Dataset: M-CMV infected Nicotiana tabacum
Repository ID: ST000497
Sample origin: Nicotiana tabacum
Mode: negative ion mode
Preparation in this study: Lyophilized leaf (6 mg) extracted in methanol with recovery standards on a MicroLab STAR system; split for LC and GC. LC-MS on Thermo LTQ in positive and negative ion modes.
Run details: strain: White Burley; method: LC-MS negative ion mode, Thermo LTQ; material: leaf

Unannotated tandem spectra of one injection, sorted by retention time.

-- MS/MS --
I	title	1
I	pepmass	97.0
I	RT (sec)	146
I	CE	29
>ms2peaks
52.6,32
96.8,1000

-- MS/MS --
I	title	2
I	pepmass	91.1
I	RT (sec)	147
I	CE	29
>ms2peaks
72.9,1
76.1,1
90.7,1000

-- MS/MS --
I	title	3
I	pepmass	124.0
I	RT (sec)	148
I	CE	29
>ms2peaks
59.8,33
61.7,936
79.5,1000
80.8,18
91.9,43
92.9,46
103.8,63
104.9,113
105.8,38
123.8,448

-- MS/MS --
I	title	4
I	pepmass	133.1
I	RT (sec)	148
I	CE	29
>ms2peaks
88.9,12
114.8,39
132.9,1000

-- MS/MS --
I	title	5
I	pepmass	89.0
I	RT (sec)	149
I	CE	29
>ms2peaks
87.9,95
88.8,1000

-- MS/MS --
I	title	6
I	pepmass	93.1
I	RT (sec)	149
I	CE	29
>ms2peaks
92.0,34
92.8,1000

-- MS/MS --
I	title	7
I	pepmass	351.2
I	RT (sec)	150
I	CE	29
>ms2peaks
101.0,20
112.8,95
174.8,35
231.2,75
249.0,1000
250.0,70
267.2,30
291.1,15
333.2,196
334.1,27

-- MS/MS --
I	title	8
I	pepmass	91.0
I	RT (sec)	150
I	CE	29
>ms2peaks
89.9,92
90.8,1000

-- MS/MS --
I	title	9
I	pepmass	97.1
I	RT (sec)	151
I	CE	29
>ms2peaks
52.6,30
96.7,1000

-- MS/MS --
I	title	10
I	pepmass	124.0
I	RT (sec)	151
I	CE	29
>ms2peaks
59.8,23
61.7,1000
79.2,369
79.9,565
90.9,26
91.9,36
92.7,35
103.9,69
104.8,146
123.9,346

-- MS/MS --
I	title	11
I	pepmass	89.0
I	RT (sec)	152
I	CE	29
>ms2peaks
70.9,2
88.8,1000

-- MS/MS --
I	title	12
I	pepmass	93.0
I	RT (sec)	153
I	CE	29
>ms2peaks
62.0,1
72.9,1
92.8,1000

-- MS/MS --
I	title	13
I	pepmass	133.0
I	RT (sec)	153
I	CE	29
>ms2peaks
72.0,1
86.9,3
88.8,14
102.0,3
104.0,2
114.9,48
132.8,1000

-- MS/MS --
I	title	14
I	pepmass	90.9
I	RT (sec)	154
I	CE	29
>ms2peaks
59.9,1
70.9,2
71.9,2
75.9,1
90.7,1000

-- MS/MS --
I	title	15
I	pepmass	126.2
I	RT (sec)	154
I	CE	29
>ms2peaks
125.0,177
126.0,1000

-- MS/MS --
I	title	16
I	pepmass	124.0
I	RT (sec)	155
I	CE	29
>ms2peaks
61.7,930
78.7,53
79.6,788
90.8,11
91.7,34
92.9,23
103.8,77
104.8,109
105.9,33
123.8,1000

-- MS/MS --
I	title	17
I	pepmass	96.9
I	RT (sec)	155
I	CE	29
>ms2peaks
52.8,34
96.8,1000

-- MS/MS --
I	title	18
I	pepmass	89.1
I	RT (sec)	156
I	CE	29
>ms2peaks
88.0,94
88.8,1000

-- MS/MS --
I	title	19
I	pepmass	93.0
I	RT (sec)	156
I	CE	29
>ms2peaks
59.9,1
73.1,3
75.1,1
92.8,1000

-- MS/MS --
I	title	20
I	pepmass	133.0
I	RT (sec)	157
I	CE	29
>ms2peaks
88.9,11
114.1,10
114.8,39
132.9,1000

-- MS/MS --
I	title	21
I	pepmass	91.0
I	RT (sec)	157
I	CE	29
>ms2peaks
71.9,1
90.8,1000

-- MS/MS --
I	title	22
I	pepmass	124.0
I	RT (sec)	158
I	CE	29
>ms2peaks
59.8,14
61.7,1000
79.1,154
79.7,568
90.8,11
91.9,73
92.9,15
103.8,52
104.9,138
123.9,490

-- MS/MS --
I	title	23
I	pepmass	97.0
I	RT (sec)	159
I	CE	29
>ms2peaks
52.7,35
96.8,1000

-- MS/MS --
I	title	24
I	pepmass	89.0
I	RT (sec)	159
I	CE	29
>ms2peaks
87.8,105
88.7,1000

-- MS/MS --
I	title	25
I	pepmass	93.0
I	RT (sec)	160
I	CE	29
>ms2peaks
60.9,2
73.9,1
92.8,1000

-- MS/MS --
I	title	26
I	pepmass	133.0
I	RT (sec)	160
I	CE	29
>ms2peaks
88.8,19
114.7,42
132.9,1000

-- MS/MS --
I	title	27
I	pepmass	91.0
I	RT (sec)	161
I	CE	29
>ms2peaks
90.0,123
90.8,1000

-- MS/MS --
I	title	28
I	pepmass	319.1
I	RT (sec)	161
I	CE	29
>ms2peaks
122.9,37
137.8,1000
138.9,27
181.9,341
182.9,94
184.0,711
185.0,25
257.0,38
275.1,94
301.1,62

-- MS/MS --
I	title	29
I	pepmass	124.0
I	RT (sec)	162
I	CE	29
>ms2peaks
59.8,29
61.8,1000
79.7,779
90.8,27
91.8,56
92.8,18
95.0,20
104.0,42
104.8,193
123.8,436

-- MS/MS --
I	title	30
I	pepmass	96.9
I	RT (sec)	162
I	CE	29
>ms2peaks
52.7,36
96.7,1000

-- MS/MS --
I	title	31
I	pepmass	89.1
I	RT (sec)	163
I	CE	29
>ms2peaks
87.8,100
88.8,1000

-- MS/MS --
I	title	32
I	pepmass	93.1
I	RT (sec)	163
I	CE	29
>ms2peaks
92.7,1000

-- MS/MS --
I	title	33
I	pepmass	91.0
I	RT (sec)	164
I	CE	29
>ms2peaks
76.9,2
90.8,1000

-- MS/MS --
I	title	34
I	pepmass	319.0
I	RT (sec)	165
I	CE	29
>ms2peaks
122.9,31
137.8,1000
138.9,34
181.9,315
183.2,104
184.0,629
185.0,25
257.0,45
275.2,66
301.1,67

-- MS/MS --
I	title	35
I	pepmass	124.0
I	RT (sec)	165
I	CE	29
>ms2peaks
59.8,22
61.1,91
61.8,1000
79.6,890
91.8,29
92.9,52
103.9,150
104.9,146
106.0,32
123.8,401

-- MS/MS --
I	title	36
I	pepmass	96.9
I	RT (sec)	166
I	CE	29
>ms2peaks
52.7,36
96.7,1000

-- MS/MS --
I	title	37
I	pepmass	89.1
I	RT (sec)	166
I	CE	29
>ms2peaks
75.9,1
88.8,1000

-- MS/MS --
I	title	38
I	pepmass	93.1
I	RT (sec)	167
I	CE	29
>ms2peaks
73.0,3
92.8,1000

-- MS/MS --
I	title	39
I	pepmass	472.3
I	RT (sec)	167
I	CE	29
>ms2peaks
228.2,31
326.2,99
454.2,1000
455.3,54

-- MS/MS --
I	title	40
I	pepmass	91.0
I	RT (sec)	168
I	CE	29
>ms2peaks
59.9,1
70.9,4
90.7,1000

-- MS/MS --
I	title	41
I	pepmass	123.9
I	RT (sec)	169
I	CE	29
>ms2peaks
59.9,26
61.7,1000
79.6,740
80.8,24
91.7,46
92.8,52
103.9,61
104.9,140
105.8,78
123.8,362

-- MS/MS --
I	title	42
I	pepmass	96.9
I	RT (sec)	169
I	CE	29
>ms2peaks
52.7,28
96.7,1000

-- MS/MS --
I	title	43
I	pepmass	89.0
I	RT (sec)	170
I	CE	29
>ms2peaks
76.0,1
88.7,1000

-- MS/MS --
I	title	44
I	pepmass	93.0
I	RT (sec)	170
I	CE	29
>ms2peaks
73.0,2
73.9,1
92.8,1000

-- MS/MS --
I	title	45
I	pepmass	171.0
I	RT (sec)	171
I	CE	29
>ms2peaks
123.9,29
125.0,24
126.4,49
127.1,81
128.1,7
152.0,25
152.9,192
153.8,166
156.9,18
170.9,1000

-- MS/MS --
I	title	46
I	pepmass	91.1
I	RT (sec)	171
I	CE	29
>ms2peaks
58.9,2
76.9,2
88.9,11
90.8,1000

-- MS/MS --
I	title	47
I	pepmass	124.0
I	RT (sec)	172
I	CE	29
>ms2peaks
59.8,40
60.8,26
61.8,1000
78.2,28
79.6,733
91.8,86
92.7,31
103.8,50
104.8,129
123.9,316

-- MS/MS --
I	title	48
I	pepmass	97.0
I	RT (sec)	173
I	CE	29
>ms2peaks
52.8,48
96.7,1000

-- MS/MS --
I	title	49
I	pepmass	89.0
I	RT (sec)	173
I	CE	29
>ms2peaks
87.9,131
88.9,1000

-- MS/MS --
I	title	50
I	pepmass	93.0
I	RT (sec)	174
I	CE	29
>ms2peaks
92.8,1000

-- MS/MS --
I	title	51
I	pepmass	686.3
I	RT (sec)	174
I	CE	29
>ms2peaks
610.4,52
611.4,22
654.4,1000
655.4,326

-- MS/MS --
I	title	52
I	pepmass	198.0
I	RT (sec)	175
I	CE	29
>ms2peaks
71.9,19
180.9,1000
197.9,72

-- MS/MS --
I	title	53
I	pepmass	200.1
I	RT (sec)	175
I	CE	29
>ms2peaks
71.8,25
156.0,10
181.9,333
182.9,1000
183.8,35
199.9,38

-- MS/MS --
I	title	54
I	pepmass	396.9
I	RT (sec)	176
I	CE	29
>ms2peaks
181.1,18
197.9,1000

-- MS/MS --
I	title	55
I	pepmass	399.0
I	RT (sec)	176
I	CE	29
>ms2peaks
180.9,15
197.9,1000
199.0,438
200.0,509

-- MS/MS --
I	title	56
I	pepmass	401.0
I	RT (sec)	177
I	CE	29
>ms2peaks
148.9,12
160.9,17
182.9,13
197.9,426
198.9,425
200.0,1000
201.0,409
202.0,14
268.9,151
293.0,17

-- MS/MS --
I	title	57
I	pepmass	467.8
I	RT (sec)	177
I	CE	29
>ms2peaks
180.8,110
197.9,1000

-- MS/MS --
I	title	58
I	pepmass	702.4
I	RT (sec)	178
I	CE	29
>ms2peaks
487.2,286
519.4,427
520.3,92
626.4,705
627.4,248
658.4,64
670.2,1000
671.3,331
684.3,337
685.3,119

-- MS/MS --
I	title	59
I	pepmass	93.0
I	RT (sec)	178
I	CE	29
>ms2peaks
58.9,1
92.8,1000

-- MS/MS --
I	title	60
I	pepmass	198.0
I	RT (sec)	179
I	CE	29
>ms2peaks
71.8,15
180.9,1000
182.0,77
197.9,17

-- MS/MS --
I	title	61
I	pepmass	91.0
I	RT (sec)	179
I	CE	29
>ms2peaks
72.9,1
75.9,1
90.7,1000

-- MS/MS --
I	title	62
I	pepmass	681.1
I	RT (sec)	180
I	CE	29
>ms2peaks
357.3,80
519.0,1000

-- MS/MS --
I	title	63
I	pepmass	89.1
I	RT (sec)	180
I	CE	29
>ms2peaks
61.0,1
70.9,8
78.1,1
88.8,1000

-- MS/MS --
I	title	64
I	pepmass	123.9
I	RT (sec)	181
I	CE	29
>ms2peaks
59.8,26
61.8,1000
79.7,918
90.8,41
91.9,26
92.9,14
103.8,104
104.9,189
105.7,24
124.0,510

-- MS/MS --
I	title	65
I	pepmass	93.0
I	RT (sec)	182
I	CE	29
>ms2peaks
92.8,1000

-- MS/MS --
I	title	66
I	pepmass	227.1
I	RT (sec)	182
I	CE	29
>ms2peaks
209.1,1000

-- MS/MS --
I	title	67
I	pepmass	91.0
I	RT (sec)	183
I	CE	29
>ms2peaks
61.1,1
90.8,1000

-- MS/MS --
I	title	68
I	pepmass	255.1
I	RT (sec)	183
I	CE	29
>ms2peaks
168.1,46
196.7,34
209.9,69
211.0,73
212.1,159
233.6,42
237.1,135
240.1,1000
241.1,98
255.2,601

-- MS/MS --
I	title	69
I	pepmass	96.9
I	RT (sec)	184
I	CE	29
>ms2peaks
52.7,26
96.7,1000

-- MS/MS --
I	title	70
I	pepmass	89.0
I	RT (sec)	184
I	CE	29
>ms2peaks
87.9,114
88.8,1000

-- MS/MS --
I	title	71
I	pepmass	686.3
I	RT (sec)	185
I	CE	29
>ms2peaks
610.3,42
654.3,1000
655.3,249

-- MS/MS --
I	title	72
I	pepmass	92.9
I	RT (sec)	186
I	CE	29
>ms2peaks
61.9,1
72.9,1
92.8,1000

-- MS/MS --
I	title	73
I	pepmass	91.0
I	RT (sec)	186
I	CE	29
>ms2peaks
70.9,3
72.0,1
90.8,1000

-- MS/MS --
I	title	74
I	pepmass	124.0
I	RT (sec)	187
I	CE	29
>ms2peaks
59.8,50
61.7,1000
79.7,850
90.7,33
91.9,56
92.8,30
104.0,82
104.9,186
105.8,56
123.9,432

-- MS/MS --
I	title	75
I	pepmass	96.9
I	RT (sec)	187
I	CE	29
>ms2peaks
52.8,35
96.8,1000

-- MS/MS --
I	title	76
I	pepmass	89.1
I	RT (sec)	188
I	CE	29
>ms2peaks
70.9,4
88.7,1000

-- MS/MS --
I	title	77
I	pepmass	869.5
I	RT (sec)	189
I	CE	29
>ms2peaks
712.4,15
777.4,22
778.3,12
805.5,238
806.5,119
837.3,1000
838.3,315

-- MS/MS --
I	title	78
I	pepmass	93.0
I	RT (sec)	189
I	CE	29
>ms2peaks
89.9,1
92.8,1000

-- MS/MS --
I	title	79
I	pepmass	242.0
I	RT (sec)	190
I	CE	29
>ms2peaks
224.8,1000
225.9,51

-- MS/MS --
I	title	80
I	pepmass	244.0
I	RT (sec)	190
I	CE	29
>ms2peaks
225.9,88
226.9,1000
228.0,38

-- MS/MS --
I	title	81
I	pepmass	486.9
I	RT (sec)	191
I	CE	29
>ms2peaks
225.0,51
227.0,41
242.0,1000
243.2,138
244.0,833
368.1,11
378.1,18

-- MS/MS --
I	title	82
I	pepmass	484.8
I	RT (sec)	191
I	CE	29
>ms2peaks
225.0,44
242.0,1000
366.0,45
376.0,51
377.1,13
466.1,23

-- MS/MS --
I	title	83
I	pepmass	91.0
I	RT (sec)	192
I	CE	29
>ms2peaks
59.9,1
88.9,10
90.7,1000

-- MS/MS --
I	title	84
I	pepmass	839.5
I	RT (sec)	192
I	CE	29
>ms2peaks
747.4,162
748.4,76
779.4,816
780.5,311
789.3,83
790.5,50
807.4,1000
808.4,406
821.4,303
822.4,109

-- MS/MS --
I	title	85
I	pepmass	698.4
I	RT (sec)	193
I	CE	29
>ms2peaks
666.4,1000
667.4,333

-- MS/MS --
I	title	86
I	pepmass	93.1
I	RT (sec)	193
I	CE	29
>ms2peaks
59.9,1
72.0,1
72.9,3
73.9,2
92.8,1000

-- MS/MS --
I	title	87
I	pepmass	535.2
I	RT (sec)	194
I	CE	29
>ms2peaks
435.2,24
503.2,1000
504.2,181
517.2,85

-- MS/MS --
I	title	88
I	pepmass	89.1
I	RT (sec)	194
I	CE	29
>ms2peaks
58.9,1
88.8,1000

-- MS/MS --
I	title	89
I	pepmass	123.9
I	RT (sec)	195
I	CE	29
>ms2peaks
59.9,51
61.8,1000
79.6,991
90.8,48
91.8,18
103.9,109
104.8,263
105.9,60
107.8,19
123.9,540

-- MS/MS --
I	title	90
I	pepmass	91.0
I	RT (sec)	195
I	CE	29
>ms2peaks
58.9,6
75.9,1
90.8,1000

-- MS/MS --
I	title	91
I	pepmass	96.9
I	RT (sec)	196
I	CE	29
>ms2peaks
52.7,44
96.7,1000

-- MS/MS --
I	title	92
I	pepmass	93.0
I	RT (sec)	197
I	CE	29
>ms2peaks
92.8,1000

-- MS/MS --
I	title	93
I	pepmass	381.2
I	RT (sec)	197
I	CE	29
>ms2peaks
112.9,10
130.9,36
148.9,55
161.0,44
187.1,11
233.0,23
249.0,1000
250.2,111
291.1,10
361.5,13

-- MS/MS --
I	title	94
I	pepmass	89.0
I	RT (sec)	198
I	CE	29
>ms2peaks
87.8,101
88.7,1000

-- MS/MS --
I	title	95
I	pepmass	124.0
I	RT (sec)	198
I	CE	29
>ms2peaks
61.7,1000
79.1,198
79.7,498
90.7,72
91.8,66
93.0,51
103.8,101
104.8,189
105.9,58
123.9,440

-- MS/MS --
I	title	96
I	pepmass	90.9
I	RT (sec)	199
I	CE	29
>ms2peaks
72.9,1
90.8,1000

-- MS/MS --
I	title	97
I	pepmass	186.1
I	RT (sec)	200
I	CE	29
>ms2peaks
91.9,262
92.9,165
123.7,417
125.0,262
140.9,363
146.9,415
147.9,418
166.0,323
167.0,1000
168.0,375

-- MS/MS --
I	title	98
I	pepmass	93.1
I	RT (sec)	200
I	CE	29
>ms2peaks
90.1,1
92.8,1000

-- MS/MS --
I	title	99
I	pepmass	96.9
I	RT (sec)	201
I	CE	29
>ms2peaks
52.7,26
96.7,1000

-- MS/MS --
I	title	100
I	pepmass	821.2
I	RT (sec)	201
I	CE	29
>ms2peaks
666.5,33
698.3,1000
789.3,32
803.2,17
